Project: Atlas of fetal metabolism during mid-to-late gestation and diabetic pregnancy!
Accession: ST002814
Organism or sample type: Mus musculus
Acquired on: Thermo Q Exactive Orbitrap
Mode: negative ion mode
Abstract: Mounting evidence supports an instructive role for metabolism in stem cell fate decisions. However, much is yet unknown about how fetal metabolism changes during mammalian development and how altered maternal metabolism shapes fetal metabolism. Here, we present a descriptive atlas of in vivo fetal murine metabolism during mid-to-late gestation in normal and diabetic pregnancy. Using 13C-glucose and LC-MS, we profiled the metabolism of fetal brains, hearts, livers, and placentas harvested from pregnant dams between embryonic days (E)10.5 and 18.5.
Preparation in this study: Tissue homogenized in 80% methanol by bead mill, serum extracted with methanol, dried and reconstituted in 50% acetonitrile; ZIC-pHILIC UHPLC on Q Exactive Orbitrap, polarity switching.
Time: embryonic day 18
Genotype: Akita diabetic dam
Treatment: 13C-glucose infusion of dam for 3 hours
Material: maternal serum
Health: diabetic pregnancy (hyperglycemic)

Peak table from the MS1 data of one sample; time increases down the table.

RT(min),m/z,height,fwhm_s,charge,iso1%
14.84,232.923,7.0e4,106,-,-
14.84,416.831,2.6e4,141,-,-
14.84,430.872,2.5e4,144,-,-
14.84,393.861,1.5e4,88,-,-
14.84,208.933,1.3e4,127,-,-
14.89,236.920,2.0e4,173,-,-
14.89,234.931,1.7e4,169,-,-
14.89,484.877,1.4e4,99,-,-
14.89,146.044,1.3e4,319,-,-
14.96,406.901,1.5e5,116,1,21
14.96,183.030,5.9e4,32,-,-
15.02,250.947,2.9e5,148,-,-
15.02,182.997,2.8e4,18,-,-
15.02,94.969,2.3e4,67,-,-
15.02,235.952,2.0e4,92,-,-
15.02,252.943,2.0e4,127,-,-
15.07,328.924,2.5e5,130,1,16
15.07,206.045,9.5e4,204,-,-
15.07,185.026,2.8e4,46,-,-
15.07,95.004,2.0e4,57,-,-
15.07,234.925,1.5e4,169,-,-
15.07,330.858,1.4e4,119,-,-
15.13,251.946,2.8e4,134,-,-
15.13,156.947,1.4e4,162,-,-
15.19,174.953,4.3e4,123,-,-
15.19,174.916,2.2e4,197,-,-
15.19,354.902,1.5e4,102,-,-
15.25,94.991,4.3e5,102,-,-
15.25,392.862,6.4e4,102,-,-
15.25,414.843,5.7e4,113,1,22
15.25,154.971,2.1e4,116,-,-
15.25,74.992,1.8e4,193,-,-
15.25,292.915,1.4e4,116,-,-
15.25,456.825,1.3e4,141,-,-
15.25,316.881,1.3e4,109,-,-
15.31,250.036,8.3e4,200,-,-
15.31,270.892,1.8e4,109,-,-
15.31,232.948,1.5e4,92,-,-
15.31,232.936,1.4e4,116,-,-
15.37,314.885,1.4e5,131,-,-
15.37,182.980,2.7e4,70,-,-
15.37,498.825,1.8e4,124,-,-
15.43,332.895,6.1e4,120,1,15
15.43,436.825,2.3e4,127,-,-
15.43,156.953,2.1e4,172,-,-
15.43,198.948,1.5e4,138,-,-
15.43,256.915,1.5e4,127,-,-
15.43,79.955,1.3e4,193,-,-
15.48,172.969,2.3e5,152,-,-
15.48,315.884,2.7e4,134,-,-
15.48,352.894,2.2e4,176,-,-
15.54,254.918,1.9e5,127,-,-
15.54,154.958,5.3e4,152,-,-
15.54,255.917,2.1e4,120,-,-
15.54,370.850,1.8e4,124,-,-
15.54,215.046,1.5e4,193,-,-
15.54,276.925,1.4e4,67,-,-
15.60,182.987,6.2e4,11,-,-
15.60,336.867,5.2e4,130,-,-
15.60,114.950,2.0e4,243,-,-
15.60,118.007,1.3e4,144,-,-
15.66,180.957,3.4e4,148,-,-
15.66,105.934,1.3e4,237,-,-
15.72,182.895,6.0e4,60,-,-
15.72,294.910,5.1e4,81,-,-
15.72,520.807,3.0e4,67,-,-
15.72,95.003,1.7e4,49,-,-
15.72,476.816,1.3e4,70,-,-
15.78,194.951,1.3e5,113,-,-
15.78,354.877,8.9e4,120,-,-
15.78,158.942,8.5e4,207,-,-
15.78,376.859,6.6e4,81,-,-
15.78,272.018,3.0e4,194,-,-
15.78,184.985,2.7e4,53,-,-
15.78,176.940,2.4e4,145,-,-
15.78,356.865,1.5e4,120,-,-
15.84,72.968,2.2e4,230,-,-
15.84,290.887,1.6e4,35,-,-
15.84,316.043,1.6e4,165,-,-
15.84,206.910,1.3e4,88,-,-
15.90,290.028,4.7e4,169,-,-
15.90,240.889,1.9e4,200,-,-
15.90,156.950,1.5e4,78,-,-
15.95,94.991,5.0e5,46,-,-
15.95,276.900,3.2e4,85,-,-
15.95,442.829,2.5e4,35,-,-
15.95,312.902,2.0e4,169,-,-
15.95,542.788,1.4e4,46,-,-
15.95,377.858,1.3e4,67,-,-
16.01,204.912,2.0e5,56,-,-
16.01,312.010,6.5e4,102,-,-
16.01,320.890,2.3e4,42,-,-
16.01,420.850,1.8e4,127,-,-
16.01,386.845,1.6e4,53,-,-
16.01,548.793,1.5e4,21,-,-
16.01,312.882,1.5e4,25,-,-
16.08,244.905,1.5e5,39,-,-
16.08,224.914,9.7e4,130,-,-
16.08,234.944,4.9e4,46,-,-
16.08,246.929,4.0e4,56,-,-
16.08,342.871,3.5e4,32,-,-
16.08,460.841,3.2e4,39,-,-
16.08,288.895,3.2e4,35,-,-
16.08,343.869,3.1e4,25,-,-
16.08,323.873,2.8e4,32,-,-
16.08,316.892,2.6e4,39,-,-
16.08,385.860,1.6e4,25,-,-
16.08,280.881,1.5e4,67,-,-
16.13,310.876,1.4e5,35,-,-
16.13,264.907,7.3e4,66,-,-
16.13,377.981,4.8e4,49,-,-
16.13,300.915,4.4e4,32,-,-
16.13,330.879,4.2e4,31,-,-
16.13,335.881,4.0e4,14,-,-
16.13,448.835,3.9e4,21,-,-
16.13,160.948,3.6e4,130,-,-
16.13,482.822,3.6e4,31,-,-
16.13,426.853,3.0e4,35,-,-
16.13,260.922,2.7e4,39,-,-
16.13,417.974,2.2e4,32,-,-
16.13,449.832,2.1e4,14,-,-
16.13,246.903,1.5e4,32,-,-
16.19,350.869,1.2e5,24,-,-
16.19,416.840,1.1e5,17,1,11
16.19,456.833,6.0e4,13,-,-
16.19,370.871,5.8e4,21,-,-
16.19,436.843,5.1e4,13,-,-
16.19,388.863,5.0e4,14,-,-
16.19,421.848,4.5e4,10,-,-
16.19,368.866,4.3e4,18,-,-
16.19,474.831,4.2e4,14,-,-
16.19,338.883,4.1e4,10,-,-
16.19,318.887,3.5e4,18,-,-
16.19,500.822,2.3e4,17,-,-
16.19,304.900,1.9e4,28,-,-
16.19,250.919,1.8e4,14,-,-
16.19,483.945,1.6e4,25,-,-
16.25,373.883,9.0e4,14,-,-
16.25,384.874,5.6e4,14,-,-
16.25,478.855,3.9e4,20,-,-
16.25,432.856,3.3e4,17,-,-
16.25,628.767,2.9e4,13,-,-
16.25,434.853,2.6e4,21,-,-
16.25,74.023,2.2e4,385,-,-
16.30,182.897,1.1e5,56,-,-
16.30,182.990,1.0e5,139,-,-
16.30,145.122,3.2e4,266,-,-
16.36,184.893,3.7e4,28,-,-
16.36,179.054,3.6e4,217,-,-
16.36,101.979,2.3e4,24,-,-
16.36,726.744,2.2e4,13,-,-
16.36,134.045,1.7e4,24,-,-
16.42,82.972,2.1e5,29,-,-
16.42,100.971,1.9e5,17,-,-
16.42,844.719,1.6e5,29,-,-
16.42,134.984,1.3e5,56,-,-
16.42,838.053,8.8e4,20,-,-
16.42,160.963,5.7e4,20,-,-
16.47,122.979,4.6e5,20,-,-
16.47,100.994,3.4e5,17,-,-
16.47,178.974,6.6e4,20,-,-
16.47,80.964,4.9e4,395,-,-
16.53,228.967,4.9e5,10,-,-
16.53,122.953,3.1e5,23,-,-
16.53,188.912,2.7e5,23,-,-
16.53,200.956,2.6e5,39,-,-
16.53,791.736,2.5e5,33,-,-
16.53,166.978,2.4e5,39,-,-
16.53,228.897,2.0e5,23,-,-
16.53,122.975,2.0e5,26,-,-
16.53,140.994,1.8e5,32,-,-
16.53,206.979,1.6e5,29,-,-
16.53,184.992,1.6e5,32,-,-
16.53,99.041,1.3e5,42,-,-
16.53,100.969,8.4e4,35,-,-
16.58,100.957,5.2e5,26,-,-
16.58,123.003,4.5e5,16,-,-
16.58,188.945,4.0e5,29,-,-
16.58,189.008,3.9e5,13,-,-
16.58,228.940,3.8e5,26,-,-
16.58,228.956,3.7e5,26,-,-
16.58,122.970,3.5e5,35,-,-
16.58,229.025,3.4e5,19,-,-
16.58,101.012,2.8e5,13,-,-
16.58,164.976,2.6e5,29,-,-
16.58,877.703,2.3e5,26,-,-
16.58,140.931,2.3e5,19,-,-
16.58,122.984,2.2e5,32,-,-
16.58,188.955,2.1e5,16,-,-
16.58,188.975,2.1e5,26,-,-
16.58,760.750,2.1e5,19,-,-
16.58,162.903,2.0e5,23,-,-
16.58,749.757,1.9e5,19,-,-
16.58,184.899,1.8e5,19,-,-
16.58,228.979,1.7e5,23,-,-
16.58,143.031,1.5e5,32,-,-
16.58,732.089,1.4e5,23,-,-
16.58,163.992,1.2e5,26,-,-
16.58,206.959,1.2e5,26,-,-
16.58,188.899,1.1e5,19,-,-
